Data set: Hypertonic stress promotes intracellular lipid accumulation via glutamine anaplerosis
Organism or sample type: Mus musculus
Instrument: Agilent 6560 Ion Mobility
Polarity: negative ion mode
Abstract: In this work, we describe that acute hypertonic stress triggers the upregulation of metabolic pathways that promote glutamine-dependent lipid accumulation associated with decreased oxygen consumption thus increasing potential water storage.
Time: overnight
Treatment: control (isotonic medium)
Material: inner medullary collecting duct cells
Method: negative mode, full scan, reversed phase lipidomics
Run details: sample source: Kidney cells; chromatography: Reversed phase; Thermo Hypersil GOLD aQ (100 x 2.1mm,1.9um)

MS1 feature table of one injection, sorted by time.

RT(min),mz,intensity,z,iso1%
14.50,801.6094,1.3e4,-,-
14.50,629.0299,1.0e4,-,-
14.50,765.6988,8.6e3,-,-
14.50,509.0241,8.5e3,-,-
14.51,726.6252,1.1e4,-,-
14.51,204.9924,1.0e4,-,-
14.51,335.0013,8.5e3,-,-
14.51,321.0068,8.2e3,-,-
14.51,795.0477,8.0e3,-,-
14.53,768.5865,2.3e4,-,-
14.53,732.6945,1.1e4,-,-
14.53,835.7452,1.1e4,-,-
14.53,349.0068,8.3e3,-,-
14.53,231.0036,8.0e3,-,-
14.55,313.0784,2.2e4,-,-
14.55,239.0593,2.1e4,-,-
14.55,165.0401,1.9e4,-,-
14.55,910.6276,1.4e4,-,-
14.55,661.6473,1.3e4,-,-
14.55,473.0142,9.5e3,-,-
14.55,445.0132,9.2e3,-,-
14.55,377.0090,8.9e3,-,-
14.55,224.9979,8.5e3,-,-
14.56,775.7220,1.3e4,1,65
14.56,298.9998,9.8e3,-,-
14.56,257.0038,8.3e3,-,-
14.56,264.9909,8.3e3,-,-
14.56,315.0040,8.2e3,-,-
14.56,952.6259,7.9e3,-,-
14.58,761.5175,1.2e4,-,-
14.58,353.0078,9.7e3,-,-
14.58,731.0395,9.2e3,-,-
14.58,343.0039,9.1e3,-,-
14.58,565.5199,8.9e3,-,-
14.58,273.1342,8.1e3,-,-
14.58,481.0145,8.1e3,-,-
14.58,337.0085,8.1e3,-,-
14.58,705.6651,7.9e3,-,-
14.60,903.6311,1.8e4,1,61
14.60,820.6092,1.5e4,1,58
14.60,877.6140,1.4e4,1,59
14.60,757.0447,9.9e3,-,-
14.60,1526.1797,7.8e3,-,-
14.60,305.0049,7.7e3,-,-
14.61,1458.1240,2.2e4,1,92
14.61,1568.1945,1.0e4,1,97
14.61,1474.1469,9.0e3,1,109
14.61,775.5669,8.7e3,-,-
14.61,296.9999,8.3e3,-,-
14.61,192.9905,8.1e3,-,-
14.63,1544.1834,1.3e4,-,-
14.63,769.5977,1.3e4,-,-
14.63,665.0362,8.8e3,-,-
14.63,273.0103,8.3e3,-,-
14.65,549.5248,1.1e4,-,-
14.65,845.7630,7.7e3,-,-
14.66,1484.1382,1.8e4,1,87
14.66,692.6611,1.6e4,-,-
14.66,821.7512,1.4e4,-,-
14.66,507.5133,1.2e4,-,-
14.66,1492.9231,1.1e4,1,98
14.66,477.0185,9.8e3,-,-
14.66,579.5367,8.4e3,-,-
14.66,773.7367,8.3e3,-,-
14.68,1510.1529,1.1e4,1,90
14.68,810.5996,7.8e3,-,-
14.69,1460.1358,1.7e4,1,74
14.69,1534.8952,1.5e4,1,88
14.69,551.5347,1.2e4,-,-
14.69,707.5911,1.1e4,-,-
14.69,875.7765,8.9e3,-,-
14.71,815.5638,1.5e4,-,-
14.71,655.5635,1.1e4,-,-
14.71,681.5827,1.1e4,-,-
14.71,389.0110,1.0e4,-,-
14.71,921.8106,9.0e3,-,-
14.71,893.7807,8.9e3,-,-
14.73,618.5831,1.4e4,-,-
14.73,1519.1724,1.0e4,-,-
14.73,503.0180,1.0e4,-,-
14.74,1016.7238,2.1e4,1,68
14.74,721.6697,2.1e4,1,47
14.74,673.6498,1.7e4,-,-
14.74,1545.1839,9.2e3,-,-
14.76,1135.7183,1.1e4,-,-
14.78,379.0081,9.6e3,-,-
14.78,1514.1815,9.6e3,-,-
14.78,887.0550,9.4e3,-,-
14.78,266.9876,8.6e3,-,-
14.79,784.6114,2.1e4,-,-
14.81,919.6271,1.6e4,-,-
14.81,875.6838,1.6e4,1,55
14.81,850.6057,9.5e3,-,-
14.81,859.0529,9.5e3,-,-
14.81,176.9981,9.4e3,-,-
14.81,877.0552,9.0e3,-,-
14.81,959.0614,7.7e3,-,-
14.83,369.0031,1.3e4,-,-
14.83,242.9880,1.1e4,-,-
14.83,264.9910,9.9e3,-,-
